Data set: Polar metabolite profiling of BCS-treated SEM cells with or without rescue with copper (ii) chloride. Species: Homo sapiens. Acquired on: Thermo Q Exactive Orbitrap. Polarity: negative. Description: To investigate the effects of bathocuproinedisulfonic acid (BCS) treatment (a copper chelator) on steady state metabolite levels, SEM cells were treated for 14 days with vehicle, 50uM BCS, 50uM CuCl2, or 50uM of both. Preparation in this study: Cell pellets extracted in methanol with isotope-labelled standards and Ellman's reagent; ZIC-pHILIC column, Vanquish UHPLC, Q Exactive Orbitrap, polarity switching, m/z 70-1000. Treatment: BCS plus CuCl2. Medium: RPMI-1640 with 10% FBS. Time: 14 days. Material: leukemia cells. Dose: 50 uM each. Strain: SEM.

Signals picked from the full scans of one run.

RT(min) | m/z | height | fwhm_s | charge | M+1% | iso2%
10.76 | 71.014 | 5.5e5 | 14 | - | - | -
10.76 | 308.993 | 5.0e5 | 6 | 1 | 6 | -
10.76 | 235.992 | 2.6e5 | 14 | - | - | -
10.76 | 386.970 | 1.6e5 | 8 | - | - | -
10.76 | 248.041 | 1.3e5 | 6 | - | - | -
10.79 | 154.996 | 1.8e5 | 8 | - | - | -
10.79 | 289.018 | 1.4e5 | 6 | - | - | -
10.79 | 387.037 | 1.1e5 | 14 | - | - | -
10.79 | 159.011 | 1.1e5 | 6 | - | - | -
10.81 | 273.073 | 1.2e5 | 12 | - | - | -
10.82 | 133.010 | 4.0e5 | 6 | - | - | -
10.82 | 261.149 | 1.3e5 | 17 | - | - | -
10.82 | 395.083 | 1.3e5 | 30 | - | - | -
10.82 | 166.015 | 1.2e5 | 47 | - | - | -
10.82 | 445.053 | 1.1e5 | 9 | - | - | -
10.82 | 127.040 | 1.1e5 | 9 | - | - | -
10.84 | 392.943 | 1.3e5 | 11 | - | - | -
10.84 | 259.046 | 1.1e6 | 12 | 1 | 14 | -
10.84 | 245.030 | 8.9e5 | 27 | 1 | 11 | -
10.84 | 185.009 | 7.4e5 | 12 | - | - | -
10.84 | 293.051 | 4.7e5 | 45 | 1 | 14 | -
10.84 | 228.051 | 3.2e5 | 27 | - | - | -
10.84 | 188.982 | 2.1e5 | 18 | - | - | -
10.84 | 198.954 | 1.9e5 | 50 | - | - | -
10.84 | 241.035 | 1.4e5 | 15 | - | - | -
10.84 | 232.925 | 1.4e5 | 8 | - | - | -
10.84 | 198.004 | 1.4e5 | 17 | - | - | -
10.84 | 274.057 | 1.2e5 | 27 | - | - | -
10.84 | 345.058 | 1.1e5 | 11 | - | - | -
10.87 | 168.991 | 1.4e6 | 11 | - | - | -
10.87 | 257.030 | 2.9e5 | 50 | - | - | -
10.87 | 139.040 | 1.6e5 | 14 | - | - | -
10.87 | 258.921 | 1.4e5 | 12 | - | - | -
10.87 | 157.051 | 1.3e5 | 24 | - | - | -
10.87 | 444.973 | 1.2e5 | 9 | - | - | -
10.89 | 436.976 | 1.5e6 | 11 | 1 | 16 | 8
10.89 | 193.992 | 5.6e5 | 15 | - | - | -
10.89 | 305.051 | 4.2e5 | 11 | - | - | -
10.89 | 201.041 | 1.8e5 | 11 | - | - | -
10.89 | 203.020 | 1.5e5 | 15 | - | - | -
10.89 | 294.994 | 1.1e5 | 8 | - | - | -
10.89 | 174.947 | 1.1e5 | 14 | - | - | -
10.89 | 361.019 | 1.1e5 | 7 | - | - | -
10.91 | 409.099 | 2.5e5 | 11 | 1 | 16 | -
10.92 | 211.025 | 2.5e5 | 12 | - | - | -
10.92 | 279.036 | 1.8e5 | 13 | - | - | -
10.92 | 167.035 | 1.7e5 | 17 | - | - | -
10.92 | 78.959 | 1.7e5 | 20 | - | - | -
10.92 | 123.045 | 1.2e5 | 32 | - | - | -
10.92 | 564.965 | 1.2e5 | 9 | 1 | 34 | -
10.94 | 217.035 | 1.6e6 | 17 | 1 | 9 | -
10.94 | 149.009 | 9.9e5 | 12 | - | - | -
10.94 | 119.035 | 3.5e5 | 15 | - | - | -
10.94 | 259.057 | 1.7e5 | 11 | - | - | -
10.94 | 139.004 | 1.6e5 | 23 | - | - | -
10.94 | 142.999 | 1.4e5 | 9 | - | - | -
10.94 | 351.057 | 1.1e5 | 12 | - | - | -
10.94 | 461.037 | 1.1e5 | 6 | - | - | -
10.94 | 407.008 | 1.1e5 | 11 | - | - | -
10.96 | 349.022 | 6.5e5 | 11 | 1 | 12 | -
10.96 | 348.026 | 1.6e5 | 14 | - | - | -
10.96 | 406.032 | 1.2e5 | 19 | - | - | -
10.97 | 161.009 | 1.0e6 | 14 | - | - | -
10.97 | 377.016 | 5.9e5 | 10 | 1 | 17 | -
10.97 | 88.988 | 5.8e5 | 33 | - | - | -
10.97 | 87.045 | 5.0e5 | 533 | - | - | -
10.97 | 289.033 | 4.8e5 | 11 | 1 | 8 | -
10.97 | 227.202 | 2.9e5 | 159 | - | - | -
10.97 | 223.029 | 2.6e5 | 23 | - | - | -
10.97 | 193.035 | 2.6e5 | 21 | - | - | -
10.97 | 239.060 | 2.0e5 | 12 | - | - | -
10.97 | 480.982 | 1.7e5 | 20 | - | - | -
10.99 | 228.997 | 6.2e5 | 12 | 1 | 9 | -
10.99 | 392.016 | 7.8e5 | 15 | - | - | -
10.99 | 407.028 | 5.1e5 | 16 | - | - | -
10.99 | 310.988 | 4.8e5 | 21 | - | - | -
10.99 | 401.017 | 4.2e5 | 9 | - | - | -
10.99 | 134.988 | 2.9e5 | 8 | - | - | -
10.99 | 378.037 | 1.9e5 | 13 | - | - | -
10.99 | 135.022 | 1.6e5 | 8 | - | - | -
10.99 | 201.004 | 1.2e5 | 12 | - | - | -
10.99 | 474.974 | 1.2e5 | 9 | - | - | -
11.01 | 437.019 | 1.5e6 | 9 | - | - | -
11.01 | 379.033 | 7.3e5 | 15 | - | - | -
11.01 | 365.017 | 2.5e5 | 9 | 1 | 19 | -
11.01 | 452.992 | 1.8e5 | 9 | - | - | -
11.01 | 445.004 | 1.2e5 | 7 | - | - | -
11.02 | 459.001 | 5.0e5 | 8 | 1 | 20 | -
11.02 | 157.012 | 4.1e5 | 12 | - | - | -
11.02 | 307.047 | 3.3e5 | 10 | 1 | 12 | -
11.02 | 311.062 | 3.1e5 | 20 | - | - | -
11.02 | 72.993 | 1.7e5 | 32 | - | - | -
11.02 | 463.053 | 1.6e5 | 8 | - | - | -
11.02 | 400.021 | 1.4e5 | 8 | - | - | -
11.02 | 535.036 | 1.3e5 | 9 | - | - | -
11.02 | 133.087 | 1.1e5 | 42 | - | - | -
11.02 | 466.987 | 1.1e5 | 8 | - | - | -
11.02 | 497.055 | 1.1e5 | 9 | - | - | -
11.02 | 306.940 | 1.1e5 | 18 | - | - | -
11.04 | 415.037 | 9.1e5 | 12 | 1 | 13 | 4
11.04 | 602.987 | 2.5e5 | 22 | 1 | 30 | -
11.04 | 422.963 | 2.2e5 | 12 | - | - | -
11.04 | 438.022 | 2.2e5 | 7 | - | - | -
11.04 | 795.057 | 1.5e5 | 9 | - | - | -
11.04 | 422.789 | 1.5e5 | 9 | - | - | -
11.04 | 309.992 | 1.3e5 | 18 | - | - | -
11.04 | 163.062 | 1.2e5 | 304 | - | - | -
11.04 | 380.036 | 1.2e5 | 9 | - | - | -
11.07 | 351.038 | 6.8e5 | 18 | 1 | 12 | -
11.07 | 185.112 | 3.2e5 | 609 | - | - | -
11.07 | 279.053 | 2.9e5 | 13 | - | - | -
11.07 | 481.047 | 1.4e5 | 10 | - | - | -
11.07 | 187.098 | 1.3e5 | 503 | - | - | -
11.07 | 439.052 | 1.2e5 | 13 | - | - | -
11.07 | 228.984 | 1.0e5 | 16 | - | - | -
11.09 | 273.025 | 6.2e5 | 24 | - | - | -
11.09 | 350.042 | 2.1e5 | 15 | - | - | -
11.09 | 423.260 | 1.1e5 | 6 | - | - | -
11.09 | 135.035 | 5.5e5 | 16 | - | - | -
11.09 | 135.025 | 4.6e5 | 6 | - | - | -
11.09 | 199.025 | 3.5e5 | 18 | - | - | -
11.09 | 170.958 | 1.8e5 | 15 | - | - | -
11.09 | 757.968 | 1.8e5 | 21 | - | - | -
11.09 | 159.066 | 1.4e5 | 7 | - | - | -
11.09 | 123.015 | 1.2e5 | 29 | - | - | -
11.09 | 216.951 | 1.1e5 | 10 | - | - | -
11.09 | 244.059 | 1.1e5 | 6 | - | - | -
11.11 | 456.993 | 6.1e5 | 12 | 1 | 17 | -
11.11 | 423.069 | 2.1e5 | 12 | - | - | -
11.12 | 381.048 | 7.1e5 | 22 | - | - | -
11.12 | 735.983 | 5.7e5 | 13 | 1 | 28 | 24
11.12 | 135.071 | 2.9e5 | 16 | - | - | -
11.12 | 285.025 | 2.1e5 | 19 | - | - | -
11.12 | 272.041 | 2.1e5 | 17 | - | - | -
11.12 | 295.067 | 1.5e5 | 27 | - | - | -
11.12 | 280.983 | 1.4e5 | 42 | - | - | -
11.12 | 547.004 | 1.4e5 | 8 | 2 | 65 | -
11.12 | 195.030 | 1.2e5 | 41 | - | - | -
11.12 | 173.082 | 1.1e5 | 53 | - | - | -
11.14 | 282.020 | 6.3e5 | 10 | 2 | 21 | -
11.14 | 289.115 | 4.1e5 | 10 | 1 | 21 | -
11.14 | 587.031 | 2.0e5 | 10 | - | - | -
11.14 | 171.030 | 1.5e5 | 10 | - | - | -
11.14 | 144.111 | 1.1e5 | 108 | - | - | -
11.16 | 546.502 | 2.3e5 | 7 | 1 | 39 | -
11.16 | 395.019 | 2.3e5 | 20 | - | - | -
11.17 | 426.022 | 2.0e6 | 14 | 1 | 12 | 4
11.17 | 516.973 | 7.7e5 | 9 | 2 | 38 | -
11.17 | 545.968 | 7.7e5 | 12 | 1 | 21 | 18
11.17 | 264.474 | 7.5e5 | 11 | - | - | -
11.17 | 223.046 | 2.9e5 | 12 | - | - | -
11.17 | 587.980 | 2.0e5 | 13 | 1 | 37 | 22
11.17 | 528.459 | 1.9e5 | 9 | 1 | 35 | -
11.17 | 543.936 | 1.8e5 | 12 | - | - | -
11.17 | 380.053 | 1.7e5 | 24 | - | - | -
11.17 | 625.939 | 1.6e5 | 20 | - | - | -
11.17 | 97.029 | 1.2e5 | 6 | - | - | -
11.19 | 278.952 | 1.9e5 | 12 | - | - | -
11.19 | 367.486 | 1.5e5 | 10 | - | - | -
11.19 | 561.910 | 1.2e5 | 13 | 1 | 27 | 57
11.19 | 134.047 | 6.1e5 | 17 | - | - | -
11.19 | 558.912 | 4.4e5 | 13 | 1 | 23 | -
11.19 | 78.959 | 4.1e5 | 15 | - | - | -
11.19 | 392.904 | 3.7e5 | 11 | 1 | 19 | -
11.19 | 425.039 | 2.2e5 | 12 | - | - | -
11.19 | 357.047 | 1.9e5 | 20 | - | - | -
11.19 | 158.925 | 1.9e5 | 13 | - | - | -
11.19 | 163.040 | 1.7e5 | 14 | - | - | -
11.19 | 90.971 | 1.5e5 | 24 | - | - | -
11.19 | 781.462 | 1.4e5 | 9 | 2 | 86 | -
11.19 | 744.086 | 1.3e5 | 12 | - | - | -
11.21 | 549.939 | 3.2e5 | 19 | 1 | 24 | 15
11.22 | 279.015 | 1.2e6 | 12 | 1 | 13 | -
11.22 | 402.995 | 5.6e5 | 12 | - | - | -
11.22 | 295.046 | 1.6e5 | 11 | - | - | -
11.22 | 134.988 | 1.6e5 | 18 | - | - | -
11.22 | 156.030 | 1.4e5 | 20 | - | - | -
11.22 | 565.959 | 1.1e5 | 13 | - | - | -
11.24 | 241.012 | 9.2e5 | 9 | - | - | -
11.24 | 91.022 | 1.9e6 | 6 | - | - | -
11.24 | 395.026 | 4.4e5 | 15 | - | - | -
11.24 | 251.041 | 2.9e5 | 23 | 1 | 19 | -
11.27 | 179.020 | 1.6e6 | 14 | - | - | -
11.27 | 241.035 | 1.7e5 | 12 | - | - | -
11.27 | 307.031 | 1.2e5 | 15 | - | - | -
11.29 | 261.966 | 1.2e6 | 12 | 1 | 9 | -
11.29 | 287.041 | 1.8e5 | 26 | - | - | -
11.29 | 175.036 | 2.1e6 | 11 | 1 | 6 | -
11.29 | 132.030 | 2.1e6 | 11 | 1 | 4 | -
11.29 | 267.036 | 5.1e5 | 12 | - | - | -
11.29 | 249.025 | 4.3e5 | 13 | 1 | 4 | -
11.29 | 388.966 | 4.0e5 | 19 | - | - | -
11.29 | 363.069 | 2.9e5 | 26 | 1 | 20 | -
11.29 | 319.044 | 2.9e5 | 12 | - | - | -
11.29 | 255.015 | 1.5e5 | 16 | - | - | -
11.29 | 394.032 | 1.3e5 | 16 | - | - | -
11.29 | 536.068 | 1.1e5 | 9 | - | - | -
11.32 | 247.046 | 1.3e6 | 9 | 1 | 9 | -
11.32 | 293.051 | 1.2e6 | 13 | - | - | -
11.32 | 309.047 | 3.3e5 | 35 | - | - | -
11.32 | 321.047 | 2.9e5 | 24 | - | - | -
11.32 | 509.059 | 2.7e5 | 11 | 1 | 30 | -
11.32 | 239.004 | 2.3e5 | 30 | - | - | -
11.32 | 362.993 | 1.7e5 | 239 | - | - | -
11.32 | 259.022 | 1.5e5 | 8 | - | - | -
11.32 | 363.057 | 1.1e5 | 31 | - | - | -
11.32 | 204.999 | 1.1e5 | 32 | - | - | -
11.34 | 333.046 | 2.2e5 | 45 | - | - | -
11.34 | 367.031 | 2.1e5 | 14 | - | - | -
11.34 | 329.052 | 1.2e5 | 26 | - | - | -
11.34 | 373.042 | 1.1e5 | 15 | - | - | -
11.34 | 249.062 | 5.1e5 | 9 | 1 | 9 | -
11.34 | 347.062 | 1.5e5 | 33 | - | - | -
11.34 | 316.981 | 1.2e5 | 13 | - | - | -
11.36 | 391.089 | 1.7e5 | 14 | 1 | 12 | -
11.37 | 281.051 | 2.9e5 | 14 | - | - | -
11.37 | 375.057 | 1.6e5 | 15 | - | - | -
11.37 | 294.055 | 1.4e5 | 14 | - | - | -
11.37 | 243.015 | 1.2e5 | 14 | - | - | -
11.37 | 339.057 | 1.1e5 | 27 | - | - | -
11.39 | 275.041 | 1.0e6 | 31 | - | - | -
11.39 | 257.030 | 4.8e5 | 15 | 1 | 14 | -
11.39 | 263.041 | 3.9e5 | 18 | - | - | -
11.39 | 185.046 | 1.8e5 | 12 | - | - | -
11.39 | 323.062 | 1.5e5 | 23 | - | - | -
11.39 | 159.030 | 1.1e5 | 33 | - | - | -
11.42 | 341.073 | 1.1e6 | 10 | 1 | 13 | -
11.42 | 221.030 | 7.8e5 | 15 | 1 | 9 | -
11.42 | 237.004 | 1.5e5 | 11 | - | - | -
11.44 | 315.036 | 2.7e5 | 17 | - | - | -
11.44 | 275.088 | 1.3e5 | 8 | - | - | -
11.44 | 271.010 | 1.2e5 | 17 | - | - | -
11.44 | 227.020 | 1.2e5 | 29 | - | - | -
11.47 | 335.007 | 1.2e6 | 8 | 1 | 9 | -
11.47 | 246.990 | 6.2e5 | 6 | - | - | -
11.47 | 334.010 | 3.1e5 | 8 | - | - | -
11.47 | 293.032 | 2.4e5 | 11 | - | - | -
11.47 | 263.022 | 1.6e5 | 9 | - | - | -
11.47 | 291.017 | 1.4e5 | 9 | - | - | -
11.47 | 299.041 | 1.4e5 | 35 | - | - | -
11.47 | 276.044 | 1.3e5 | 19 | - | - | -
11.47 | 307.011 | 1.2e5 | 9 | - | - | -
11.49 | 201.004 | 1.7e6 | 15 | 1 | 8 | -
11.49 | 184.986 | 4.4e5 | 14 | - | - | -
11.49 | 173.009 | 4.0e5 | 26 | - | - | -
11.49 | 72.993 | 3.2e5 | 11 | - | - | -
11.49 | 140.981 | 1.5e5 | 12 | - | - | -
11.49 | 337.022 | 1.2e5 | 11 | - | - | -
11.51 | 300.950 | 5.2e5 | 15 | 1 | 11 | -
11.51 | 365.017 | 2.5e5 | 8 | 1 | 7 | -
11.51 | 222.972 | 1.7e5 | 16 | - | - | -
11.51 | 378.927 | 1.1e5 | 16 | - | - | -
11.52 | 303.084 | 1.3e6 | 9 | 1 | 12 | 2
11.52 | 285.073 | 4.7e5 | 9 | 1 | 12 | -
11.52 | 178.983 | 3.5e5 | 15 | - | - | -
11.52 | 277.001 | 3.0e5 | 7 | - | - | -
11.52 | 245.994 | 1.7e5 | 6 | - | - | -
11.52 | 139.040 | 1.6e5 | 20 | - | - | -
11.52 | 299.954 | 1.6e5 | 14 | - | - | -
11.57 | 291.036 | 1.1e6 | 14 | 1 | 11 | -
11.57 | 183.030 | 1.7e5 | 17 | - | - | -
11.59 | 265.057 | 1.1e5 | 10 | - | - | -
11.59 | 201.041 | 2.3e5 | 20 | - | - | -
11.59 | 402.012 | 1.7e5 | 14 | - | - | -
11.59 | 199.098 | 1.1e5 | 84 | - | - | -
11.62 | 335.043 | 7.8e5 | 14 | 1 | 10 | -
11.62 | 273.025 | 6.0e5 | 11 | 1 | 11 | -
11.62 | 438.014 | 2.7e5 | 14 | - | - | -
11.62 | 303.036 | 2.4e5 | 32 | 1 | 18 | -
11.62 | 407.084 | 2.3e5 | 35 | - | - | -
11.62 | 343.031 | 2.3e5 | 13 | 1 | 17 | -
11.62 | 106.996 | 1.7e5 | 42 | - | - | -
11.62 | 235.046 | 1.2e5 | 12 | - | - | -
11.64 | 317.051 | 2.7e5 | 14 | 1 | 12 | -
11.64 | 334.047 | 1.8e5 | 15 | - | - | -
11.64 | 351.057 | 1.4e5 | 34 | 1 | 13 | -
11.65 | 172.958 | 7.2e5 | 26 | - | - | -
11.65 | 168.981 | 2.8e5 | 9 | - | - | -
11.65 | 335.062 | 2.2e5 | 37 | - | - | -
11.65 | 258.921 | 2.1e5 | 25 | - | - | -
11.65 | 154.015 | 1.9e5 | 11 | - | - | -
11.65 | 145.014 | 1.8e5 | 23 | - | - | -
11.65 | 396.970 | 1.4e5 | 9 | - | - | -
11.67 | 403.052 | 1.9e5 | 11 | 1 | 20 | -
11.67 | 220.025 | 1.1e5 | 9 | - | - | -
11.69 | 345.047 | 1.7e5 | 29 | - | - | -
11.70 | 279.036 | 9.5e5 | 12 | 1 | 10 | -
11.70 | 305.051 | 8.5e5 | 13 | 1 | 12 | -
11.70 | 313.004 | 4.7e5 | 13 | 1 | 8 | -
11.70 | 221.009 | 4.4e5 | 9 | - | - | -
11.70 | 177.019 | 2.5e5 | 11 | - | - | -
11.70 | 205.035 | 2.3e5 | 11 | - | - | -
11.70 | 262.953 | 2.1e5 | 9 | - | - | -
11.70 | 383.009 | 1.2e5 | 6 | - | - | -
11.70 | 369.047 | 1.2e5 | 10 | - | - | -
11.70 | 187.025 | 1.1e5 | 33 | - | - | -
11.72 | 219.015 | 7.0e5 | 9 | - | - | -
11.72 | 360.971 | 1.4e5 | 9 | 1 | 13 | -
11.72 | 142.999 | 1.4e5 | 30 | - | - | -
11.72 | 124.988 | 1.1e5 | 15 | - | - | -
11.72 | 340.931 | 1.1e5 | 7 | - | - | -
11.74 | 390.982 | 2.6e5 | 9 | - | - | -
11.74 | 447.078 | 1.8e5 | 18 | - | - | -
11.77 | 267.036 | 2.1e5 | 17 | - | - | -
11.77 | 362.085 | 1.6e5 | 10 | - | - | -
11.77 | 209.030 | 8.8e5 | 17 | - | - | -
11.77 | 158.010 | 5.2e5 | 12 | - | - | -
11.77 | 282.994 | 3.2e5 | 16 | - | - | -
11.77 | 252.982 | 2.7e5 | 19 | - | - | -
11.77 | 744.087 | 2.1e5 | 12 | - | - | -
11.77 | 86.025 | 1.2e5 | 11 | - | - | -
11.80 | 307.011 | 4.7e5 | 8 | 1 | 9 | -
11.80 | 198.954 | 4.3e5 | 26 | - | - | -
11.80 | 304.996 | 1.9e5 | 8 | - | - | -
11.80 | 349.903 | 1.8e5 | 15 | - | - | -
11.80 | 277.001 | 1.8e5 | 3 | - | - | -
11.80 | 186.965 | 1.7e5 | 14 | - | - | -
11.80 | 233.011 | 1.7e5 | 9 | - | - | -
11.80 | 371.539 | 1.5e5 | 9 | 2 | 37 | -
11.80 | 120.977 | 1.3e5 | 14 | - | - | -
11.80 | 306.015 | 1.2e5 | 8 | - | - | -
11.82 | 305.063 | 6.8e5 | 12 | - | - | -
11.82 | 290.947 | 1.3e6 | 13 | 1 | 11 | 10
11.82 | 289.949 | 8.3e5 | 18 | - | - | -
11.82 | 89.010 | 4.0e5 | 8 | - | - | -
11.82 | 402.926 | 3.3e5 | 11 | 1 | 15 | 12
11.82 | 88.965 | 2.9e5 | 6 | - | - | -
11.82 | 203.983 | 2.3e5 | 9 | - | - | -
11.82 | 203.020 | 2.2e5 | 20 | - | - | -
11.82 | 212.976 | 1.6e5 | 12 | - | - | -
11.82 | 149.954 | 1.6e5 | 9 | - | - | -
11.82 | 185.009 | 1.5e5 | 20 | - | - | -
11.82 | 345.058 | 1.4e5 | 8 | - | - | -
11.82 | 150.952 | 1.2e5 | 8 | - | - | -
11.82 | 424.907 | 1.1e5 | 11 | - | - | -
11.84 | 376.895 | 6.7e5 | 6 | 1 | 23 | 8
11.84 | 282.957 | 4.2e5 | 8 | 1 | 3 | -
11.84 | 324.898 | 1.9e5 | 9 | - | - | -
11.84 | 236.969 | 1.1e5 | 8 | - | - | -
11.85 | 287.953 | 1.9e6 | 18 | - | - | -
11.85 | 209.976 | 1.8e6 | 14 | - | - | -
11.85 | 270.939 | 1.6e6 | 19 | - | - | -
11.85 | 200.965 | 1.5e6 | 17 | - | - | -
11.85 | 132.995 | 1.0e6 | 9 | - | - | -
11.85 | 204.980 | 9.0e5 | 11 | - | - | -
11.85 | 263.022 | 6.6e5 | 11 | - | - | -
11.85 | 128.968 | 6.1e5 | 12 | 1 | 12 | 13
11.85 | 269.943 | 4.2e5 | 20 | - | - | -
11.85 | 211.972 | 3.6e5 | 14 | - | - | -
11.85 | 202.941 | 3.6e5 | 15 | - | - | -
11.85 | 226.932 | 3.2e5 | 8 | - | - | -
11.85 | 138.988 | 3.0e5 | 14 | - | - | -
11.85 | 192.962 | 2.9e5 | 17 | - | - | -
11.85 | 617.956 | 2.7e5 | 14 | 1 | 36 | -
11.85 | 200.953 | 2.5e5 | 11 | - | - | -
11.85 | 212.969 | 2.3e5 | 15 | - | - | -
11.85 | 306.926 | 2.2e5 | 11 | - | - | -
11.85 | 131.999 | 1.8e5 | 11 | - | - | -
11.85 | 114.984 | 1.7e5 | 9 | - | - | -
11.85 | 234.903 | 1.7e5 | 10 | - | - | -
11.85 | 510.957 | 1.5e5 | 8 | 1 | 13 | -
11.85 | 144.945 | 1.4e5 | 14 | - | - | -
11.85 | 300.076 | 1.3e5 | 14 | - | - | -
11.85 | 84.009 | 1.3e5 | 32 | - | - | -
11.85 | 244.972 | 1.1e5 | 9 | - | - | -
11.85 | 126.944 | 1.0e5 | 12 | - | - | -
11.87 | 221.939 | 2.9e5 | 10 | - | - | -
11.87 | 262.025 | 1.4e5 | 12 | - | - | -
11.87 | 88.985 | 6.0e5 | 8 | - | - | -
11.87 | 312.930 | 1.1e5 | 12 | - | - | -
11.90 | 110.970 | 8.3e5 | 17 | - | - | -
11.90 | 617.155 | 8.2e5 | 11 | 1 | 20 | 10
11.90 | 312.943 | 4.1e5 | 14 | 1 | 22 | -
11.90 | 89.011 | 3.0e5 | 6 | - | - | -
11.90 | 88.966 | 2.9e5 | 8 | - | - | -
11.90 | 314.946 | 2.0e5 | 14 | - | - | -
11.90 | 424.920 | 1.4e5 | 15 | - | - | -
11.90 | 216.939 | 1.3e5 | 14 | - | - | -
11.90 | 359.062 | 1.2e5 | 59 | - | - | -
11.90 | 159.066 | 1.2e5 | 259 | - | - | -
11.92 | 611.148 | 2.3e5 | 11 | 1 | 24 | 11
11.92 | 673.077 | 2.1e5 | 11 | 1 | 23 | 51
11.92 | 166.975 | 5.2e5 | 12 | - | - | -
11.92 | 308.073 | 2.4e5 | 11 | 2 | 20 | -
11.92 | 271.938 | 1.9e5 | 18 | - | - | -
11.92 | 78.959 | 1.7e5 | 18 | - | - | -
11.92 | 392.924 | 1.3e5 | 16 | - | - | -
11.92 | 146.025 | 1.2e5 | 277 | - | - | -
11.92 | 197.958 | 1.1e5 | 27 | - | - | -
11.92 | 128.980 | 1.1e5 | 15 | - | - | -
11.94 | 588.076 | 3.2e5 | 11 | 1 | 21 | -
11.94 | 365.931 | 3.0e5 | 18 | - | - | -
11.95 | 366.927 | 1.1e6 | 18 | 1 | 19 | 10
11.95 | 233.030 | 7.5e5 | 16 | 1 | 10 | -
11.95 | 348.917 | 4.0e5 | 18 | - | - | -
11.95 | 89.010 | 1.8e5 | 6 | - | - | -
11.95 | 272.936 | 1.2e5 | 18 | - | - | -
11.98 | 91.022 | 2.1e6 | 44 | 1 | 2 | -
11.98 | 409.976 | 5.5e5 | 13 | 1 | 14 | -
11.98 | 239.020 | 3.1e5 | 15 | - | - | -
